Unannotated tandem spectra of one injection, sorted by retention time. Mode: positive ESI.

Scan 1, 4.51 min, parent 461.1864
- large, over 20%: 461.1866	372.6501	137.0648
- small, up to 20%: 459.2833	459.2406	393.6609	393.1637	384.6536	384.1557	373.1561	372.1516	364.1455	337.2588	324.1197	323.1320	323.0933	314.1095	307.0909	304.1907	286.1821	250.1476	228.0487	185.1380	180.1062	176.0775	161.1375	157.1088	148.0669	147.1217	144.0840	135.1248	130.0752	130.0562	126.0291	120.0854	109.1092

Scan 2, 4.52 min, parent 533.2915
- large, over 20%: 533.2917	408.2798	126.0269
- small, up to 20%: 531.2925	531.1877	530.3569	530.3179	515.2833	500.2174	465.2525	445.2418	413.2275	409.2811	407.2965	372.1779	349.2049	248.1765	247.1702	229.1611	177.0608	163.1150	162.1266	155.0925	149.0662	148.0085	145.1089	144.1079	142.9452	137.1007	137.0652	133.1087	131.0918	121.1066	121.0726	95.0917	85.0354

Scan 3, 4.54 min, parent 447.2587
- large, over 20%: 447.2606	376.2422	375.2391
- small, up to 20%: 445.2604	395.2961	377.2456	375.1739	369.1991	351.1874	253.1966	163.1192	147.1214	140.1138	137.0647	135.1229	134.0321	133.1060	133.0374	124.0809	110.0783

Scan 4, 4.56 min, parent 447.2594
- large, over 20%: 447.2586	376.2392	375.2394
- small, up to 20%: 445.2607	389.2508	377.2413	369.1971	351.1859	271.2126	253.1934	223.1371	159.1215	156.0828	147.1230	140.1123	137.0645	134.0342	125.0866	124.0818	120.0881	110.0771	107.0925

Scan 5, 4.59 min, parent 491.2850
- large, over 20%: 491.2844	419.2654	369.1988
- small, up to 20%: 489.3201	489.2534	421.2673	420.2661	419.1824	387.2077	370.2024	352.1906	351.1869	333.1767	315.1740	275.2034	261.1634	255.1724	247.0876	233.1694	229.1620	229.0806	209.1358	180.1104	159.1237	133.1111	130.0696	123.1235	120.0871	116.0770	107.0916	107.0561	86.1045

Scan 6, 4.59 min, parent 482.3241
- large, over 20%: 482.3216	359.1625	358.1550	156.0824	110.0770
- small, up to 20%: 480.3035	479.2860	479.2597	464.3111	462.2671	395.1795	369.2448	360.1644	357.1468	356.1291	355.1257	351.2317	337.2587	333.2223	331.1654	330.1594	313.1545	299.1352	283.1771	279.1812	277.1031	253.1984	237.1664	185.1370	161.1350	159.1228	157.0868	133.1088	126.0273	125.1008	121.1103

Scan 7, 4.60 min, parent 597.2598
- large, over 20%: 463.2716	462.2694	345.1786	344.1746	337.2559
- small, up to 20%: 595.3470	594.3397	572.2567	481.2827	480.2796	478.2614	471.2693	470.2646	469.2547	464.2730	460.2557	352.1604	346.1812	343.1684	338.2597	335.2387	320.2498	319.2450	301.1115	248.0989	241.1994	227.1833	227.1486	213.1682	211.1516	209.1376	208.0691	199.1522	185.1383	159.1223	126.0277

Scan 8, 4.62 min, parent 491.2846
- large, over 20%: 491.2852	419.2644
- small, up to 20%: 489.3209	489.2424	488.2871	433.2788	421.2689	420.2670	387.1971	370.1985	369.1988	368.1391	367.1857	367.1321	351.1879	330.2087	261.1640	247.0895	233.1703	229.1602	229.0786	209.1374	180.1076	147.1249	120.0874	107.0926	86.1040

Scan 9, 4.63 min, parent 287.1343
- large, over 20%: 218.0048	199.9948	181.9839	163.9745	162.1195	144.1082	85.0346
- small, up to 20%: 271.1250	254.0016	235.9969	229.0844	215.1233	215.0669	203.1053	202.1141	159.1256	147.1210	135.1214	135.0515	130.0763	123.0853	109.1059	107.0892	103.0452	100.1171	98.9810	95.0886	95.0535	93.0760	81.0603	79.0621

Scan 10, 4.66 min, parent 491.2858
- large, over 20%: 491.2846	419.2650	405.1965	367.1318
- small, up to 20%: 489.3224	489.2775	469.2126	465.2691	423.2081	421.2726	420.2671	412.2954	406.2010	387.1893	369.1963	369.1482	368.1376	351.1850	349.1755	333.1796	304.1969	287.1672	261.1645	258.1921	245.1567	233.1700	229.1617	204.0707	180.1075	149.1000	147.1222	145.1057	137.0661	130.0554	120.0880	86.1046

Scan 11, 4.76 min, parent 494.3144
- large, over 20%: 397.2744	368.1395	367.1333	331.0862	330.2097	313.1861	312.1994	287.1693	165.0607	161.0665	136.0816
- small, up to 20%: 492.2796	491.3345	491.2848	462.2723	419.2666	412.2895	395.2644	376.2125	349.1717	337.2569	331.2102	277.2169	258.1902	245.1592	227.1430	208.0686	182.0843	174.0952	159.1234	157.1078	149.1394	147.1223	135.1241	134.0668	133.0701

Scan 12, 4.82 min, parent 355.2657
- large, over 20%: 355.2615	239.1830	213.1660	202.2223	200.2073	199.1525	185.1376	173.1372	159.1233	147.1234	145.1077	133.1058	131.0906	121.1080	119.0926	107.0929	105.0767
- small, up to 20%: 353.2332	261.1891	255.2139	241.2027	215.1828	211.1508	183.1183	175.1536	171.1201	169.1049	161.1385	157.1047	149.1336	143.0920	142.0822	95.0928	93.0769	81.0777	79.0628

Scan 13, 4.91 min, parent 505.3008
- large, over 20%: 505.3008	433.2800
- small, up to 20%: 503.3331	503.3047	502.2865	502.2013	485.2897	465.1813	463.1952	447.2972	435.2824	434.2834	413.2652	409.1895	373.2748	369.2019	356.2678	355.2666	313.2210	213.1644	213.1328	187.1501	180.1080	173.1418	159.1208	145.1067	133.1059	95.0914

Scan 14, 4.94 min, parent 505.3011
- large, over 20%: 505.3000	433.2806
- small, up to 20%: 503.3009	503.2621	502.3220	485.2573	483.2249	472.3323	471.3518	465.2526	465.1797	463.1743	449.2792	448.2947	447.2985	435.2779	434.2839	411.2526	383.0811	381.1992	373.2786	356.2740	355.2653	217.1226	187.1497	185.1356	161.1381	159.1211	149.1399	147.1216	135.0835	121.1067	119.0925	110.0795	109.1108	95.0926

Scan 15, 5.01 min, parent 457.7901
- large, over 20%: 447.2458	431.2646	389.2531	355.2676
- small, up to 20%: 456.2418	455.2614	455.2327	449.2755	448.2515	445.2057	432.2686	429.2273	427.1914	411.2249	390.2630	371.2148	370.2086	356.2621	351.1906	337.2499	199.1513	187.1533	173.1359	161.1372	159.1243	157.1092	151.1196	147.1225	145.1067	135.1238	133.1069	131.0767	119.0914	105.0766	95.0935	81.0788

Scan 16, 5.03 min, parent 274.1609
- large, over 20%: 234.9537	233.1343	224.1294	215.1245	209.1237	206.1195	200.1181	161.1380	159.1218	157.1076	133.1066	119.0924	93.0771
- small, up to 20%: 271.1259	269.1940	227.1816	215.0617	207.0587	203.0634	196.1011	191.1113	190.0986	187.1098	185.0525	175.0336	171.1207	160.1303	147.1225	145.1062	135.1228	131.0918	121.1080	109.1076	105.0770	95.0926	79.0618

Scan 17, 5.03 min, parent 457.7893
- large, over 20%: 447.2429	389.2545	355.2662	161.1365	159.1234
- small, up to 20%: 455.2979	455.2331	455.1920	449.2828	445.2017	431.2674	429.2345	427.1981	425.3194	411.2251	390.2531	369.1976	356.2721	351.1877	335.1935	287.1986	215.1828	185.1398	175.1551	173.1392	151.1206	149.1024	147.1222	145.1056	135.1223	133.1055	121.1070	119.0920	111.0607	109.1066	107.0921

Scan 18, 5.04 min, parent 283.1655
- large, over 20%: 233.1358	224.1291	215.1244	206.1190	200.1183	159.1222
- small, up to 20%: 271.1256	269.1085	235.0032	209.1244	203.0637	197.1131	196.1147	191.1102	190.0986	187.1093	185.1381	181.0918	178.1006	173.1387	171.1215	161.1384	157.1075	147.1226	145.1075	144.0671	143.0599	133.1060	121.1063	119.0907	109.1077	107.0918	105.0765	95.0921	93.0761	81.0766

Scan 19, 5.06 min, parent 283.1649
- large, over 20%: 233.1343	224.1293	215.1238	206.1191	159.1219
- small, up to 20%: 271.1256	269.1087	253.1159	251.0997	235.0036	218.1289	205.1218	203.1052	203.0638	200.1199	197.1110	196.1005	193.0437	191.1109	190.0989	187.1110	183.0898	177.0165	171.1200	157.1078	147.1227	145.1055	135.1232	133.1056	131.0921	121.1064	119.0916	107.0919	105.0763	95.0922	81.0781

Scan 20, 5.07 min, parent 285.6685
- large, over 20%: 233.1337	224.1296	215.1246	206.1189
- small, up to 20%: 271.1264	269.1926	269.1073	253.1152	251.0993	242.1385	205.1192	203.1069	203.0632	200.1188	197.1123	196.1158	196.0997	193.0459	191.1129	190.0985	187.1111	183.0923	181.0934	178.1040	173.1372	161.1383	159.1223	157.1076	147.1230	145.1072	133.1068	121.1081	119.0924	105.0759	95.0933	93.0775

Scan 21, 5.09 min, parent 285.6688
- large, over 20%: 233.1337	224.1293	215.1249	206.1181	159.1227
- small, up to 20%: 271.1247	269.1943	269.1092	251.0997	218.1293	209.1248	203.1070	203.0620	200.1198	197.1138	196.0994	193.0418	191.1122	190.0992	187.1095	178.1064	161.1381	157.1062	147.1221	145.1060	144.0674	143.0607	133.1072	131.0883	119.0912	109.1071	107.0914	105.0773	95.0926	93.0776	81.0782

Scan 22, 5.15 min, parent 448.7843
- large, over 20%: 447.2440	429.2333	355.2662
- small, up to 20%: 446.7846	446.2798	445.2277	437.7768	437.2748	430.2374	419.2694	411.2217	410.2612	373.2767	356.2685	337.2560	253.1962	213.1712	195.1430	193.1304	187.1534	185.1374	173.1365	171.1220	161.1377	159.1217	149.1386	147.1225	145.1060	140.1137	135.1231	133.1072	124.0817	121.1086	107.0918	105.0755	95.0917

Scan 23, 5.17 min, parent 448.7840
- large, over 20%: 447.2431	429.2329	355.2653
- small, up to 20%: 446.7799	446.2729	445.2281	430.2368	428.2582	419.2635	411.2258	410.7604	410.2618	373.2745	356.2704	337.2570	319.2408	253.1960	213.1669	199.1520	195.1415	177.1330	173.1389	171.1235	161.1367	159.1219	147.1227	145.1072	140.1129	135.1226	133.1058	131.0915	124.0822	121.1066	119.0923	95.0919	93.0762

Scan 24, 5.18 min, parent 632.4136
- large, over 20%: 632.4145	447.2430	355.2653
- small, up to 20%: 623.9131	623.4086	614.9069	614.4025	537.2373	536.2336	483.2657	466.2580	465.2523	448.2475	446.7821	446.2819	445.2267	437.2769	431.2491	430.2368	429.2317	419.7657	419.2601	411.2206	410.2606	391.2861	374.2839	373.2775	357.2746	356.2682	337.2576	213.1708	199.1527	195.1439	175.1529	161.1375	159.1228

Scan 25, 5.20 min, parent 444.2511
- large, over 20%: 251.1805	138.0966
- small, up to 20%: 444.2518	441.2754	429.2296	428.2590	355.2659	279.1760	255.2161	253.1965	252.1831	235.1494	216.1051	215.1817	213.1670	207.1546	205.1299	199.1541	177.1319	159.1207	157.1078	148.0653	147.1233	145.1073	140.1133	139.0991	133.1064	130.0547	124.0822	122.0647	121.1082	119.0934	112.1173	107.0937	105.0741	93.0772

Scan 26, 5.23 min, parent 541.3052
- large, over 20%: 541.2996	279.1763	252.1832	251.1802	138.0974	120.0860
- small, up to 20%: 539.3011	539.2545	538.3372	538.2556	527.2977	500.2234	498.4893	465.2491	459.3246	451.4921	447.2385	429.2348	427.2436	426.2415	411.2955	395.4875	385.2001	355.2651	331.0816	280.1780	263.1428	235.1459	227.1098	207.1510	187.1516	185.1370	162.1182	147.1258	140.1136	116.0769

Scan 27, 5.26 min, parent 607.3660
- large, over 20%: 607.3676	485.2578
- small, up to 20%: 605.3577	605.2883	587.2664	585.2346	584.2240	583.2258	569.2447	567.2650	566.2148	565.2171	549.3636	536.3533	536.3006	536.2422	535.3438	503.2722	489.2876	487.2734	486.2629	484.2514	468.2527	468.2193	467.2513	465.2387	381.1191	358.1629	355.2644	347.1642	301.1599	289.1551	166.0912	148.0812	136.0822	124.0466

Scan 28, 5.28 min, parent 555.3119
- large, over 20%: 555.3105	130.0549
- small, up to 20%: 553.2992	457.3281	455.3132	426.2736	395.3019	394.3002	392.2800	333.2104	244.1445	243.1483	231.1748	203.1825	190.1718	189.1690	164.0428	162.0277	161.1386	160.0479	157.0562	145.1094	144.1077	133.1065	131.0586	130.0914	123.1224	122.0329	119.0912	105.0761	95.0917	93.0774	91.0596	85.0348	84.0504	79.0612

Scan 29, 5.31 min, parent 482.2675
- large, over 20%: 353.2025	335.1931	289.1952	176.1124
- small, up to 20%: 444.2978	441.3330	359.1645	355.1987	354.2049	336.1959	335.2430	331.0827	318.1912	317.1847	290.1964	279.1729	273.1635	269.1902	245.1689	241.1606	201.1686	189.1506	188.1477	177.1158	169.1387	162.1181	160.0808	159.1230	158.1037	147.1230	133.1078	132.0851	126.1342	124.1199	120.0880	86.1025

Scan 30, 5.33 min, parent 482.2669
- large, over 20%: 353.2033	335.1931
- small, up to 20%: 464.2905	441.3438	355.2048	354.2049	337.2500	337.1985	336.1949	318.1841	317.1843	290.1945	289.1944	279.1756	269.1897	245.1681	243.2130	241.1601	201.1685	196.1406	188.1480	176.1128	173.1356	169.1404	166.0917	162.1190	160.0817	159.1060	158.1015	157.1033	147.1217	145.1060	128.0763	95.0917	86.1039	84.0879

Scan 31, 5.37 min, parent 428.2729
- large, over 20%: 356.2702	355.2667
- small, up to 20%: 412.2265	411.2253	374.2772	373.2765	357.2731	353.2461	337.2564	287.2245	273.1880	261.1888	247.1738	245.1580	227.1820	227.1481	215.1835	213.1689	211.1528	207.1421	201.1667	199.1516	185.1368	171.1212	161.1393	159.1230	149.1383	147.1232	145.1071	135.1219	133.1062	119.0914	109.1068	107.0922	95.0924	85.0361

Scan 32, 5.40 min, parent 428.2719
- large, over 20%: 356.2715	355.2668
- small, up to 20%: 412.2259	411.2224	374.2806	373.2765	357.2727	337.2549	325.2408	319.2469	287.2267	273.1886	261.1892	251.2067	247.1739	245.1576	227.1832	227.1442	215.1811	213.1686	211.1526	199.1536	185.1372	173.1389	161.1377	159.1217	147.1208	145.1066	144.1077	135.1234	133.1092	121.1071	119.0910	107.0926	105.0761	85.0358

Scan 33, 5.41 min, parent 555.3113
- large, over 20%: 555.3110	333.2094
- small, up to 20%: 455.3142	454.3037	426.2682	394.2960	379.2710	378.2661	334.2113	275.1198	274.1136	243.1506	231.1777	213.1683	203.1846	189.1683	183.0705	164.0430	163.1540	161.1378	157.0547	148.1028	147.1221	147.0859	145.1098	144.1079	133.1070	130.0917	130.0551	122.0341	121.1071	119.0914	105.0755	95.0930	91.0619	85.0355

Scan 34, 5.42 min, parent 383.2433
- large, over 20%: 383.2448	367.3338	363.3036	350.3080	346.2777	163.0803	151.0800
- small, up to 20%: 381.3093	381.2656	381.2355	368.3390	365.3185	364.3079	351.3108	349.2951	348.2968	347.2827	318.2795	292.2294	275.2030	257.1928	247.2108	175.1169	165.0934	161.1024	159.1226	149.1005	135.0861	121.1070	119.0910	109.1064	107.0912	105.0769	95.0917	93.0773	72.0842

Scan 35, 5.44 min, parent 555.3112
- large, over 20%: 555.3115	333.2098	85.0358
- small, up to 20%: 553.2576	457.3299	455.3139	454.3009	426.2672	394.2977	378.2654	355.2629	334.2118	274.1162	243.1494	231.1766	213.1685	203.1826	189.1682	183.0700	164.0437	148.1016	147.1214	147.0838	145.1091	144.1072	135.1240	133.1073	131.0765	130.0915	130.0551	122.0328	121.1077	119.0915	105.0751	95.0915	91.0606

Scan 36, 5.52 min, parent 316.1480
- large, over 20%: 240.0596	222.0500	180.1069
- small, up to 20%: 300.0715	275.1333	260.0699	258.0692	254.0755	242.0726	241.0630	224.0649	214.0777	204.0378	204.0079	196.0682	181.1109	178.0580	170.0571	166.0944	161.1397	145.1081	138.0970	135.1248	124.0814	121.0954	120.0918	110.0780	109.1065	107.0924	96.0860	95.0922

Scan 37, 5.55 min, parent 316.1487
- large, over 20%: 258.0691	240.0580	222.0488	181.1103	180.1070
- small, up to 20%: 272.0903	256.1579	242.0741	224.0628	214.0797	204.0363	196.0689	166.0924	138.0979	134.1044	124.0820	121.0993	120.0892	96.0858	95.0916

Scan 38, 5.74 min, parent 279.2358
- large, over 20%: 271.1281	257.1093	225.1379	207.0607	177.0919	170.0834	147.1217	133.1051	121.1070	119.0924	109.1065	107.0913	105.0759	95.0922	93.0765	81.0766
- small, up to 20%: 269.1106	265.1163	261.2285	235.0031	234.1429	217.0802	203.0612	197.1063	186.0973	184.0991	171.0894	161.1388	157.0233	150.0700	149.1378	135.1233	130.0511	91.0606	79.0627	67.0633

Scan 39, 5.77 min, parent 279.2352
- large, over 20%: 271.1259	257.1079	225.1373	217.0786	216.1345	207.0586	204.1136	197.1071	184.0986	177.0903	170.0836	161.1370	147.1208	135.1220	133.1077	130.0529	119.0906	109.1059	107.0909	105.0761	95.0922	93.0766	91.0607	81.0781
- small, up to 20%: 251.0992	234.1403	231.0947	193.0420	189.0485	171.0889	151.0810	149.1380	145.1057	131.0909	121.1066	79.0634

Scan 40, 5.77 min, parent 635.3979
- large, over 20%: 635.3982
- small, up to 20%: 565.3837	564.3805	563.3776	536.2358

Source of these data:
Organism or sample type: Mus musculus
Acquired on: impact
Infection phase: post
Time: day 14 post-infection
Extract: 50% methanol
Latitude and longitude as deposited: 32.84 N, 117.26 W
Health: Chagas disease (infected)
Treatment: Trypanosoma cruzi infection (CL+Luc)
Material: feces
Method: LC-MS C18 positive ESI, maXis Impact
